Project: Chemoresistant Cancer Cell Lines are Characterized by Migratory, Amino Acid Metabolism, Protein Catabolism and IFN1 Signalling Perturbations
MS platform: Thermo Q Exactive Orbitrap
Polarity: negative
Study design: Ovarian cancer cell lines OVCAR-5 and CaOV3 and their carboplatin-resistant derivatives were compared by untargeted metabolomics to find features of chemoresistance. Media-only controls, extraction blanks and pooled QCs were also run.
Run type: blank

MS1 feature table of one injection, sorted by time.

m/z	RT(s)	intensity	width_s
677.495	1086	5.0e5	158
342.825	1086	4.2e5	16
442.781	1086	1.3e5	11
365.731	1086	1.0e5	17
229.790	1087	2.4e5	29
488.808	1087	1.4e5	10
240.753	1087	1.2e5	13
403.661	1087	6.2e5	21
98.967	1087	1.4e5	12
269.745	1087	1.3e5	35
410.629	1087	1.1e5	37
338.714	1087	1.0e5	7
404.825	1088	2.3e5	26
398.791	1088	1.5e5	26
564.717	1088	1.4e5	6
453.334	1088	1.2e5	29
235.170	1088	1.2e5	10
504.781	1089	1.4e5	14
177.092	1089	1.1e5	18
480.736	1090	1.7e5	21
315.731	1090	1.3e5	16
309.864	1090	1.0e5	10
161.958	1092	1.7e5	20
171.066	1092	1.1e5	6
203.819	1093	2.0e5	36
205.800	1094	1.7e5	5
176.071	1094	1.3e5	37
114.056	1095	1.7e5	11
226.799	1095	1.5e5	13
91.040	1095	1.2e5	22
344.823	1095	1.0e5	19
132.851	1095	1.0e5	8
134.876	1096	2.2e5	13
299.764	1096	1.0e5	14
284.885	1097	1.6e5	17
131.090	1097	1.1e5	17
116.949	1097	1.7e5	15
596.667	1097	1.2e5	8
154.908	1097	1.1e5	10
89.024	1098	5.8e5	118
